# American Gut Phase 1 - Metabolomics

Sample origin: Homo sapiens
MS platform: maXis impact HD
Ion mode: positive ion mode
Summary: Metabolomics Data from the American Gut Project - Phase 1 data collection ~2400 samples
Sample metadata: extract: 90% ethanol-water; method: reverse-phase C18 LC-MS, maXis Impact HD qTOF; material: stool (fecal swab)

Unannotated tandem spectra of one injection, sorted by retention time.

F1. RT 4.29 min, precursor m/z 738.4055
peak_list = [(137.070, 13), (149.099, 16), (156.061, 11), (167.091, 18), (179.966, 11), (180.101, 100), (181.119, 11), (283.171, 12), (307.124, 15), (426.212, 11), (434.218, 21), (512.285, 11), (557.197, 11), (599.696, 14), (704.835, 13), (735.353, 19), (736.376, 14), (738.401, 17)]

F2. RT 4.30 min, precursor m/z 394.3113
peak_list = [(84.044, 3), (162.118, 3), (172.041, 4), (181.074, 3), (200.169, 3), (204.079, 3), (213.107, 3), (250.113, 4), (271.170, 3), (274.220, 4), (333.136, 5), (353.262, 3), (366.065, 3), (379.289, 12), (380.291, 6), (381.832, 3), (382.097, 3), (394.311, 100)]

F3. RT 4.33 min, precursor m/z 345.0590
peak_list = [(74.909, 3), (97.097, 3), (211.164, 3), (217.125, 3), (229.051, 3), (256.038, 4), (266.153, 2), (267.811, 3), (271.052, 3), (273.038, 3), (275.169, 3), (302.040, 9), (318.684, 3), (327.202, 5), (329.028, 7), (330.037, 47), (331.040, 10), (345.061, 100)]

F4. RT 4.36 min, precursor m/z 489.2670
peak_list = [(126.090, 8), (133.085, 13), (181.078, 8), (183.117, 7), (196.080, 11), (203.112, 7), (297.056, 8), (331.125, 7), (397.154, 8), (437.241, 8), (439.369, 7), (455.324, 7), (470.213, 8), (470.286, 7), (472.758, 7), (486.254, 9), (487.268, 7), (489.268, 100)]

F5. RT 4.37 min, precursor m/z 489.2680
peak_list = [(89.064, 5), (120.077, 5), (150.102, 5), (244.157, 6), (269.159, 9), (275.121, 6), (336.139, 5), (424.721, 6), (431.273, 5), (445.304, 6), (447.119, 7), (451.288, 6), (474.248, 6), (486.243, 7), (486.302, 8), (487.258, 13), (487.303, 9), (489.269, 100)]

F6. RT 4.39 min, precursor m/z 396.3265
peak_list = [(87.045, 6), (105.070, 5), (189.138, 11), (212.884, 8), (225.138, 5), (226.064, 5), (295.091, 6), (335.180, 5), (354.202, 8), (357.189, 5), (363.189, 5), (379.247, 6), (380.284, 5), (382.171, 6), (392.991, 9), (394.257, 5), (394.311, 31), (396.329, 100)]

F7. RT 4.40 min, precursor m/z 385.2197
peak_list = [(88.038, 9), (105.038, 7), (138.020, 7), (198.957, 6), (210.125, 6), (214.082, 8), (233.119, 6), (239.136, 7), (267.209, 6), (293.216, 6), (325.251, 7), (333.742, 6), (335.227, 6), (342.217, 6), (383.230, 7), (383.258, 10), (383.290, 10), (385.222, 100)]

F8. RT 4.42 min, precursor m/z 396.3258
peak_list = [(87.046, 3), (87.080, 4), (127.038, 4), (136.119, 3), (187.143, 3), (201.084, 3), (239.184, 3), (246.183, 3), (297.161, 4), (315.833, 3), (317.173, 5), (363.231, 3), (364.114, 4), (377.283, 3), (377.681, 3), (378.273, 3), (394.314, 31), (396.326, 100)]

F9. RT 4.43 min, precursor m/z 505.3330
peak_list = [(110.070, 6), (133.084, 6), (136.074, 5), (171.083, 6), (193.106, 7), (274.216, 6), (305.146, 6), (315.103, 5), (326.200, 6), (332.121, 6), (439.324, 6), (453.193, 7), (469.329, 8), (472.222, 6), (487.794, 8), (502.285, 8), (503.335, 9), (505.333, 100)]

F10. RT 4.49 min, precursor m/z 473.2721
peak_list = [(144.071, 10), (145.086, 10), (163.067, 9), (203.052, 8), (204.096, 8), (205.093, 9), (295.020, 9), (322.172, 9), (328.324, 9), (366.016, 11), (384.217, 9), (389.141, 8), (408.303, 8), (415.265, 16), (416.270, 12), (431.711, 8), (456.276, 8), (473.272, 100)]

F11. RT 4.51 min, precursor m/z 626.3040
peak_list = [(89.060, 5), (246.920, 5), (247.935, 4), (267.937, 6), (269.946, 4), (308.942, 6), (329.954, 4), (351.958, 4), (415.977, 4), (478.986, 4), (540.008, 5), (541.012, 10), (608.295, 4), (622.024, 8), (623.031, 100), (624.031, 18), (624.303, 4), (626.310, 16)]

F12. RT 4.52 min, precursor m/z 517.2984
peak_list = [(89.069, 5), (90.979, 4), (188.101, 5), (191.050, 4), (265.178, 4), (269.176, 4), (275.107, 7), (284.157, 4), (297.142, 4), (359.154, 5), (364.027, 4), (447.291, 7), (459.293, 9), (472.534, 6), (500.289, 4), (500.688, 5), (515.289, 9), (517.298, 100)]

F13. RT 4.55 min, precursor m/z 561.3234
peak_list = [(105.068, 7), (121.100, 9), (146.058, 9), (159.971, 7), (162.113, 16), (178.125, 9), (187.086, 9), (245.108, 9), (353.189, 8), (373.240, 9), (416.220, 9), (482.727, 7), (503.329, 14), (517.212, 8), (542.307, 8), (558.274, 10), (559.320, 28), (561.325, 100)]

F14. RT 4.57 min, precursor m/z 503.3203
peak_list = [(102.069, 6), (127.119, 6), (159.116, 7), (162.105, 8), (206.193, 7), (223.154, 6), (231.144, 6), (335.257, 6), (341.954, 8), (355.140, 6), (387.126, 8), (448.756, 8), (467.329, 6), (493.284, 10), (501.297, 11), (501.348, 8), (501.391, 7), (503.318, 100)]

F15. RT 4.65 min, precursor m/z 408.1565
peak_list = [(87.047, 4), (98.057, 4), (136.078, 4), (200.985, 4), (206.081, 5), (235.094, 5), (263.079, 78), (264.082, 5), (270.107, 4), (281.094, 14), (291.074, 4), (309.083, 22), (310.094, 5), (315.679, 4), (362.148, 9), (371.256, 4), (372.988, 4), (408.159, 100)]

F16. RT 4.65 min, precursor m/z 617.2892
peak_list = [(204.974, 46), (245.937, 69), (247.933, 39), (267.940, 32), (269.937, 49), (285.952, 33), (287.950, 35), (289.943, 32), (290.926, 46), (331.956, 43), (393.970, 96), (411.976, 26), (413.977, 45), (457.978, 28), (475.997, 31), (477.983, 41), (540.006, 100), (558.024, 36)]

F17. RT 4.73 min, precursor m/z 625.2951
peak_list = [(243.940, 3), (245.938, 4), (247.933, 3), (269.941, 2), (285.953, 2), (287.944, 3), (289.945, 3), (290.926, 3), (331.952, 3), (351.958, 2), (393.972, 4), (413.976, 5), (455.988, 4), (475.991, 3), (477.987, 5), (540.005, 10), (622.029, 100), (623.031, 23)]

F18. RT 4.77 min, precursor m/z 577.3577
peak_list = [(109.100, 26), (114.066, 31), (123.124, 34), (167.048, 27), (167.095, 25), (177.115, 28), (213.087, 29), (275.156, 26), (281.152, 26), (315.130, 28), (424.216, 28), (430.176, 25), (480.137, 27), (505.336, 100), (506.340, 30), (522.189, 43), (532.292, 28), (574.275, 26)]

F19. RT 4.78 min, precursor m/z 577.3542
peak_list = [(107.086, 8), (130.084, 9), (133.087, 16), (139.042, 10), (145.102, 9), (178.139, 10), (203.178, 8), (224.153, 8), (457.185, 9), (476.039, 9), (505.337, 21), (506.338, 17), (561.210, 9), (574.269, 11), (574.372, 11), (575.247, 12), (575.290, 25), (577.353, 100)]

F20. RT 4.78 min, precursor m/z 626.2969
peak_list = [(243.936, 5), (245.936, 6), (268.932, 5), (301.063, 5), (333.949, 6), (343.163, 5), (344.170, 7), (345.185, 6), (416.966, 5), (456.994, 5), (469.257, 5), (470.259, 7), (541.006, 11), (593.328, 9), (622.027, 6), (623.031, 100), (623.401, 5), (624.033, 34)]

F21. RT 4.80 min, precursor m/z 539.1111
peak_list = [(117.089, 15), (159.101, 11), (162.118, 9), (175.138, 8), (196.118, 9), (245.188, 10), (257.145, 9), (300.141, 9), (314.161, 12), (340.280, 10), (365.137, 9), (422.080, 9), (423.082, 8), (438.964, 10), (450.091, 9), (468.804, 11), (521.300, 12), (539.115, 100)]

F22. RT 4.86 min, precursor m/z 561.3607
peak_list = [(127.054, 6), (169.140, 8), (189.166, 7), (196.123, 8), (201.087, 8), (300.002, 6), (367.658, 7), (429.283, 8), (431.163, 7), (508.134, 8), (518.004, 7), (521.208, 6), (524.377, 13), (543.724, 7), (545.381, 7), (558.420, 7), (559.314, 10), (561.360, 100)]

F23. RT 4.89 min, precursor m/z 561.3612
peak_list = [(117.092, 8), (146.087, 4), (179.146, 4), (255.015, 4), (263.180, 4), (277.255, 4), (317.110, 6), (319.064, 4), (341.853, 5), (346.748, 4), (377.232, 6), (415.283, 6), (542.640, 4), (548.400, 4), (552.985, 4), (559.279, 8), (559.330, 10), (561.364, 100)]

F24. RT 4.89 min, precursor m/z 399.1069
peak_list = [(105.066, 27), (115.963, 36), (127.041, 21), (136.078, 26), (165.085, 23), (174.098, 23), (191.106, 23), (193.119, 23), (193.156, 25), (218.080, 27), (220.826, 50), (260.134, 25), (299.237, 22), (327.241, 26), (347.297, 22), (355.207, 34), (381.333, 28), (399.108, 100)]

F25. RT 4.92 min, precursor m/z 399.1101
peak_list = [(88.074, 59), (128.103, 48), (173.080, 57), (177.126, 49), (196.121, 49), (207.069, 78), (215.193, 49), (216.054, 52), (248.165, 51), (263.084, 46), (317.134, 52), (333.268, 46), (342.019, 49), (343.227, 71), (369.192, 46), (377.005, 48), (379.257, 56), (399.106, 100)]

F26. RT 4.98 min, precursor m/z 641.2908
peak_list = [(89.057, 17), (125.065, 7), (133.086, 7), (161.100, 8), (206.103, 7), (257.161, 8), (278.177, 7), (280.078, 8), (289.073, 7), (314.287, 7), (343.131, 100), (344.137, 15), (361.138, 19), (367.232, 10), (518.292, 8), (636.182, 7), (638.343, 7), (639.380, 11)]

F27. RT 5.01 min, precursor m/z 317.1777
peak_list = [(85.064, 51), (102.093, 73), (133.098, 44), (203.108, 29), (213.142, 21), (232.106, 39), (245.183, 23), (255.220, 21), (256.211, 25), (256.236, 33), (256.266, 100), (272.002, 33), (280.237, 21), (281.257, 33), (285.075, 31), (301.134, 55), (308.943, 36), (309.213, 29)]

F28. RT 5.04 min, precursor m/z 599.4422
peak_list = [(117.090, 54), (134.089, 5), (171.138, 100), (172.136, 7), (175.134, 23), (177.114, 7), (233.174, 18), (291.219, 7), (292.213, 8), (303.257, 5), (317.175, 12), (367.269, 6), (475.268, 5), (540.649, 7), (542.303, 5), (585.379, 25), (597.228, 6), (599.438, 9)]

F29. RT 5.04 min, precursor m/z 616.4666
peak_list = [(117.091, 55), (131.070, 36), (133.085, 33), (175.130, 26), (232.922, 26), (245.936, 37), (247.930, 27), (267.938, 28), (288.931, 25), (289.939, 25), (331.953, 39), (393.972, 27), (415.973, 37), (475.995, 26), (477.984, 28), (540.006, 35), (599.429, 33), (616.466, 100)]

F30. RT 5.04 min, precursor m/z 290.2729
peak_list = [(87.067, 2), (88.076, 3), (107.085, 2), (118.087, 2), (122.082, 10), (140.063, 3), (167.024, 3), (188.080, 2), (202.963, 3), (210.222, 2), (228.226, 3), (242.248, 37), (243.252, 9), (256.840, 4), (268.134, 2), (272.243, 2), (277.090, 2), (290.270, 100)]

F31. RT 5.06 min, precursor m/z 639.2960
peak_list = [(133.083, 14), (155.007, 13), (175.110, 13), (234.123, 9), (255.251, 12), (271.136, 11), (311.255, 53), (312.264, 10), (313.276, 100), (314.272, 19), (339.158, 13), (343.134, 31), (528.851, 9), (564.387, 14), (627.893, 11), (633.858, 11), (636.397, 22), (637.392, 16)]

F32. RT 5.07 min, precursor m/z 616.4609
peak_list = [(117.090, 69), (131.071, 52), (189.113, 41), (204.979, 46), (232.929, 42), (243.943, 38), (245.936, 83), (246.921, 47), (247.931, 89), (265.947, 40), (267.943, 73), (269.939, 60), (274.931, 68), (287.944, 51), (373.960, 44), (475.992, 42), (599.448, 74), (616.465, 100)]

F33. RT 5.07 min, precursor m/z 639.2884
peak_list = [(89.059, 12), (133.083, 12), (234.980, 15), (247.060, 21), (311.258, 67), (313.270, 100), (314.276, 39), (321.151, 18), (343.130, 66), (344.136, 18), (361.146, 12), (481.260, 13), (601.656, 12), (603.270, 14), (624.405, 12), (636.406, 13), (637.374, 12), (639.289, 18)]

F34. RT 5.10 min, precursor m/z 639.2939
peak_list = [(132.016, 6), (155.008, 18), (177.116, 5), (309.007, 5), (311.263, 12), (312.263, 8), (313.274, 100), (314.276, 30), (321.150, 6), (339.288, 5), (342.197, 6), (343.131, 20), (394.247, 6), (401.065, 5), (402.055, 5), (518.954, 5), (522.279, 5), (619.265, 5)]

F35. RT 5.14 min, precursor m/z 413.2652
peak_list = [(99.048, 8), (131.092, 16), (137.131, 9), (171.067, 10), (206.070, 8), (235.093, 8), (259.165, 8), (265.186, 8), (266.070, 8), (267.116, 7), (320.266, 12), (321.076, 10), (351.176, 18), (352.239, 10), (385.189, 20), (395.300, 10), (411.210, 13), (413.270, 100)]

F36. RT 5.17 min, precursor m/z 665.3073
peak_list = [(143.108, 11), (155.012, 12), (161.132, 9), (232.098, 9), (247.054, 15), (309.016, 9), (337.272, 9), (339.285, 100), (340.298, 43), (343.137, 13), (419.270, 8), (455.289, 12), (559.320, 9), (624.881, 9), (630.283, 9), (656.430, 10), (662.350, 9), (663.282, 9)]

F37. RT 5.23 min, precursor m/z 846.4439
peak_list = [(79.058, 4), (119.085, 89), (120.087, 11), (129.053, 6), (135.080, 27), (147.063, 5), (229.155, 5), (281.137, 16), (333.854, 4), (335.198, 5), (407.283, 4), (415.214, 100), (416.215, 26), (417.221, 13), (432.235, 35), (433.243, 9), (437.194, 23), (521.353, 3)]

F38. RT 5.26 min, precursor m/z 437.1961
peak_list = [(163.145, 4), (177.170, 4), (182.118, 4), (191.177, 4), (199.123, 5), (216.185, 3), (219.070, 4), (245.029, 4), (297.238, 14), (319.132, 5), (329.205, 4), (356.198, 4), (357.139, 3), (406.171, 6), (418.354, 4), (423.170, 4), (430.182, 3), (437.192, 100)]

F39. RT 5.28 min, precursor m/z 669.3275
peak_list = [(155.010, 5), (213.060, 5), (227.092, 5), (302.684, 5), (303.039, 5), (339.143, 5), (340.303, 12), (357.150, 100), (358.146, 13), (365.157, 5), (373.137, 6), (443.764, 4), (500.868, 5), (543.102, 5), (648.306, 6), (660.729, 4), (667.319, 7), (667.388, 9)]

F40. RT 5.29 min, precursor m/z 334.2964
peak_list = [(89.060, 3), (104.072, 3), (118.080, 3), (129.149, 3), (135.115, 2), (152.947, 2), (166.099, 6), (185.078, 3), (203.891, 3), (227.197, 3), (242.248, 24), (269.150, 3), (272.258, 2), (286.272, 3), (291.230, 2), (313.907, 3), (316.274, 3), (334.297, 100)]

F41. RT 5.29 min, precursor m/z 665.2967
peak_list = [(155.007, 9), (161.091, 5), (176.089, 5), (263.167, 5), (323.233, 5), (335.158, 9), (339.289, 100), (340.296, 19), (353.173, 15), (357.148, 33), (369.237, 6), (453.283, 5), (464.311, 5), (550.982, 5), (581.303, 7), (647.301, 14), (662.268, 6), (663.362, 8)]

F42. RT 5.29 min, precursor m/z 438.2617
peak_list = [(97.099, 8), (98.981, 12), (149.101, 8), (150.104, 8), (175.110, 8), (191.178, 16), (197.193, 8), (203.183, 13), (216.055, 8), (249.184, 9), (266.242, 14), (297.246, 100), (298.257, 15), (299.244, 10), (301.220, 8), (377.201, 16), (423.169, 14), (438.264, 62)]

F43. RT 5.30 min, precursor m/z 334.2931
peak_list = [(105.073, 3), (129.056, 3), (132.098, 5), (142.964, 3), (148.093, 3), (162.110, 3), (166.107, 3), (205.116, 3), (215.090, 4), (227.200, 6), (242.251, 14), (243.252, 3), (270.242, 4), (279.231, 3), (286.244, 3), (286.274, 7), (326.214, 4), (334.293, 100)]

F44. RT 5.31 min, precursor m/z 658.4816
peak_list = [(117.068, 14), (117.092, 100), (175.135, 44), (233.174, 24), (240.054, 11), (245.148, 17), (291.214, 22), (295.231, 11), (335.230, 10), (407.310, 11), (409.145, 10), (423.187, 10), (498.284, 10), (507.273, 14), (558.161, 11), (568.719, 11), (622.419, 11), (656.854, 10)]

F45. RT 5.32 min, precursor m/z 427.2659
peak_list = [(97.101, 3), (99.117, 2), (138.090, 2), (142.028, 4), (234.150, 2), (247.132, 3), (254.248, 8), (285.243, 100), (286.247, 32), (365.206, 12), (366.210, 3), (408.252, 27), (409.211, 3), (409.264, 7), (410.254, 4), (423.172, 3), (425.280, 2), (427.263, 17)]

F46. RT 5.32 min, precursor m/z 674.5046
peak_list = [(87.079, 18), (89.056, 19), (91.055, 17), (117.075, 17), (117.093, 71), (131.068, 56), (175.126, 24), (185.197, 17), (219.113, 21), (247.149, 25), (269.044, 21), (346.217, 18), (349.006, 21), (349.183, 18), (357.152, 36), (359.150, 49), (671.773, 18), (674.511, 100)]

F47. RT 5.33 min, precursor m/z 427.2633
peak_list = [(83.087, 7), (142.031, 5), (143.085, 4), (155.010, 10), (207.115, 4), (211.206, 6), (216.061, 5), (254.244, 10), (285.242, 100), (286.244, 16), (287.246, 4), (357.139, 7), (380.171, 5), (405.172, 6), (408.249, 15), (409.263, 4), (425.232, 8), (427.258, 5)]

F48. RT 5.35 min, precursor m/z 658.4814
peak_list = [(85.069, 9), (116.076, 7), (117.090, 100), (174.050, 8), (175.137, 34), (195.078, 9), (195.100, 7), (211.145, 9), (233.174, 36), (255.171, 8), (273.138, 14), (349.247, 12), (353.174, 7), (401.175, 7), (429.253, 7), (531.956, 9), (557.167, 13), (614.417, 7)]

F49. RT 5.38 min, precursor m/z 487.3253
peak_list = [(119.086, 12), (133.067, 11), (149.061, 11), (159.118, 11), (169.037, 11), (175.134, 14), (216.177, 11), (313.281, 14), (344.228, 12), (419.172, 30), (421.130, 14), (423.319, 13), (426.137, 12), (445.185, 11), (454.255, 11), (469.331, 13), (485.371, 12), (487.325, 100)]

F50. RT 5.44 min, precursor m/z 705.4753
peak_list = [(121.103, 3), (149.133, 2), (161.129, 4), (163.149, 2), (175.148, 4), (189.161, 3), (195.135, 5), (215.178, 6), (221.154, 3), (229.193, 3), (247.168, 5), (275.204, 3), (321.257, 3), (339.261, 6), (357.279, 100), (358.282, 29), (359.288, 5), (375.290, 11)]

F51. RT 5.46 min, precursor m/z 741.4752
peak_list = [(133.091, 6), (231.171, 5), (309.183, 4), (356.211, 4), (357.282, 6), (358.281, 6), (359.279, 5), (371.159, 7), (411.328, 4), (413.269, 9), (415.282, 100), (416.280, 15), (417.289, 6), (431.257, 5), (433.294, 24), (434.307, 10), (649.361, 4), (687.402, 4)]

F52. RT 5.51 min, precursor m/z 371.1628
peak_list = [(111.080, 8), (121.099, 8), (136.116, 7), (137.024, 10), (137.126, 10), (160.094, 7), (173.006, 7), (213.063, 9), (214.151, 8), (265.039, 7), (299.028, 9), (313.204, 7), (318.884, 8), (346.213, 35), (347.212, 8), (355.267, 7), (369.226, 8), (371.163, 100)]

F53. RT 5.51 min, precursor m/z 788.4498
peak_list = [(82.038, 7), (91.057, 7), (133.084, 16), (154.943, 7), (299.261, 25), (300.850, 14), (371.161, 9), (419.217, 59), (431.221, 15), (462.259, 100), (463.259, 28), (492.310, 7), (558.845, 7), (572.154, 9), (574.330, 7), (784.982, 7), (785.404, 9), (786.501, 9)]

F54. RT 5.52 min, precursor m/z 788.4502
peak_list = [(132.113, 5), (155.015, 5), (168.074, 5), (195.009, 6), (270.970, 5), (401.206, 8), (419.218, 31), (420.227, 5), (421.221, 6), (437.186, 6), (459.171, 5), (462.259, 100), (463.258, 24), (474.253, 6), (526.340, 5), (749.471, 5), (765.364, 5), (785.415, 5)]

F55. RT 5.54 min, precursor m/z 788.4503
peak_list = [(131.087, 13), (133.089, 8), (299.259, 24), (401.211, 11), (419.140, 7), (419.212, 18), (420.226, 15), (462.261, 100), (463.264, 25), (464.284, 9), (541.262, 8), (582.319, 7), (630.629, 8), (638.095, 10), (651.192, 9), (784.818, 10), (785.416, 11), (785.495, 9)]

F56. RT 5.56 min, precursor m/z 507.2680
peak_list = [(113.093, 12), (176.996, 12), (178.000, 12), (195.006, 15), (207.107, 13), (227.194, 17), (289.226, 11), (359.267, 14), (415.222, 12), (417.143, 23), (427.229, 16), (435.144, 12), (443.163, 17), (458.173, 36), (460.158, 15), (469.315, 12), (487.338, 17), (507.272, 100)]

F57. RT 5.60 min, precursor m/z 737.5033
peak_list = [(89.059, 4), (93.070, 3), (133.104, 2), (153.097, 2), (177.096, 2), (201.126, 3), (229.149, 2), (350.190, 2), (521.307, 2), (559.317, 2), (561.361, 2), (610.931, 2), (621.325, 2), (650.069, 2), (693.866, 3), (730.127, 2), (735.492, 2), (737.504, 100)]

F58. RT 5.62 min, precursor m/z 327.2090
peak_list = [(91.057, 27), (92.056, 10), (95.086, 7), (105.043, 9), (171.011, 14), (191.109, 9), (209.110, 18), (226.057, 6), (237.115, 16), (256.077, 6), (277.115, 6), (297.136, 7), (304.172, 13), (314.705, 6), (317.183, 13), (325.131, 7), (325.245, 8), (327.211, 100)]

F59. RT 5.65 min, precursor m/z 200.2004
peak_list = [(88.074, 5), (200.201, 100)]

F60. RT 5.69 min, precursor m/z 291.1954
peak_list = [(85.102, 1), (145.064, 1), (147.081, 2), (161.097, 4), (175.071, 2), (190.081, 1), (191.102, 1), (203.105, 4), (217.125, 3), (217.161, 5), (219.142, 6), (233.152, 22), (234.159, 3), (249.096, 2), (249.186, 100), (250.188, 23), (251.188, 2), (291.197, 69)]

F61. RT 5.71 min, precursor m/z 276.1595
peak_list = [(112.121, 2), (118.923, 3), (143.089, 2), (155.149, 3), (172.078, 2), (173.080, 2), (175.130, 2), (181.193, 3), (202.121, 4), (210.964, 3), (216.137, 2), (217.808, 2), (230.998, 4), (246.112, 5), (253.049, 3), (260.130, 28), (261.130, 3), (276.160, 100)]

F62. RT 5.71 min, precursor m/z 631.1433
peak_list = [(89.059, 9), (98.986, 10), (133.091, 8), (185.031, 7), (207.063, 11), (225.057, 7), (237.073, 12), (243.023, 7), (263.182, 7), (271.210, 10), (272.209, 8), (342.694, 8), (432.255, 7), (556.449, 8), (569.600, 9), (627.356, 7), (627.858, 9), (631.145, 100)]

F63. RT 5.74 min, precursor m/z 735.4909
peak_list = [(133.086, 7), (160.110, 4), (215.146, 4), (313.277, 11), (323.199, 4), (356.871, 5), (385.747, 4), (406.191, 4), (454.308, 6), (599.344, 5), (678.890, 5), (688.442, 7), (688.926, 6), (733.159, 5), (733.356, 5), (733.440, 5), (733.475, 5), (735.490, 100)]

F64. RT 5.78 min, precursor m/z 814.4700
peak_list = [(169.096, 8), (175.104, 9), (313.270, 8), (325.272, 9), (345.719, 9), (435.264, 9), (445.237, 44), (446.233, 9), (476.276, 23), (488.276, 100), (489.268, 17), (732.535, 13), (733.544, 13), (737.500, 17), (738.467, 8), (738.510, 16), (754.400, 8), (810.531, 10)]

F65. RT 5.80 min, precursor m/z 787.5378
peak_list = [(107.089, 11), (131.071, 10), (175.102, 11), (175.131, 12), (177.117, 22), (221.136, 15), (247.152, 13), (331.054, 10), (385.194, 11), (420.763, 12), (466.286, 9), (549.307, 9), (622.846, 10), (641.896, 11), (688.510, 18), (693.480, 100), (694.475, 42), (777.438, 11)]

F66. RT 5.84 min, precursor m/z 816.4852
peak_list = [(195.001, 8), (313.272, 10), (314.277, 8), (415.229, 7), (433.233, 63), (434.237, 6), (454.290, 6), (455.301, 4), (476.274, 100), (477.281, 28), (481.271, 6), (737.511, 7), (738.514, 7), (806.534, 5), (813.398, 5), (813.512, 9), (814.472, 6), (816.486, 6)]

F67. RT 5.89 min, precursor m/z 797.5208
peak_list = [(133.085, 5), (143.086, 5), (183.114, 4), (200.155, 4), (313.274, 13), (433.230, 4), (454.308, 11), (455.307, 6), (476.279, 4), (605.297, 4), (675.471, 4), (737.365, 5), (793.576, 6), (794.490, 4), (795.416, 36), (795.540, 100), (795.704, 4), (797.525, 81)]

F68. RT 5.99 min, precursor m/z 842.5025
peak_list = [(133.085, 5), (164.008, 6), (247.210, 8), (339.292, 7), (441.239, 14), (459.249, 73), (460.246, 15), (502.235, 6), (502.289, 100), (503.293, 40), (759.558, 7), (760.555, 8), (779.370, 6), (780.386, 5), (781.358, 7), (838.473, 5), (839.439, 46), (840.437, 23)]

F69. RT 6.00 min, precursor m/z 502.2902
peak_list = [(125.132, 13), (133.086, 11), (146.098, 11), (190.241, 10), (247.209, 12), (261.209, 10), (304.213, 11), (327.299, 13), (339.289, 23), (379.280, 13), (433.195, 26), (434.206, 10), (451.208, 38), (456.212, 20), (459.253, 48), (460.248, 17), (500.779, 13), (502.292, 100)]

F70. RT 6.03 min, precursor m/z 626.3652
peak_list = [(126.999, 7), (177.109, 8), (245.935, 10), (286.069, 11), (292.299, 11), (477.006, 7), (503.258, 7), (541.007, 12), (575.883, 9), (578.367, 16), (578.866, 8), (623.033, 100), (623.298, 17), (623.359, 7), (624.035, 34), (624.302, 11), (624.704, 8), (626.367, 28)]

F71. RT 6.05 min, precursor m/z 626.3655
peak_list = [(89.061, 6), (121.066, 7), (133.086, 21), (177.112, 11), (246.917, 7), (247.935, 6), (286.071, 19), (292.299, 9), (331.951, 6), (477.006, 6), (578.368, 9), (578.873, 11), (622.034, 13), (623.033, 100), (623.306, 18), (623.391, 12), (624.033, 35), (624.317, 12)]

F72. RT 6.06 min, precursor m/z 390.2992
peak_list = [(85.029, 8), (107.086, 8), (121.098, 13), (127.074, 15), (136.124, 11), (147.113, 8), (182.126, 9), (191.105, 11), (204.033, 12), (213.161, 10), (261.184, 8), (267.118, 11), (280.266, 9), (285.192, 14), (375.312, 13), (385.653, 11), (388.319, 15), (390.301, 100)]

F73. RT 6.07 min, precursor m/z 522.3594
peak_list = [(89.058, 4), (104.106, 32), (105.109, 6), (119.085, 3), (124.998, 10), (133.088, 4), (184.073, 100), (185.077, 4), (203.178, 17), (204.176, 3), (258.111, 3), (353.307, 21), (463.267, 4), (465.246, 6), (466.260, 5), (504.344, 11), (505.347, 4), (522.353, 90)]

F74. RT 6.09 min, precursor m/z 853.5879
peak_list = [(81.072, 3), (133.085, 7), (161.131, 3), (196.093, 2), (237.060, 3), (317.700, 2), (553.351, 3), (584.965, 2), (599.268, 3), (735.399, 4), (770.972, 3), (793.446, 3), (795.404, 3), (832.631, 3), (850.986, 3), (851.458, 5), (851.512, 3), (853.589, 100)]
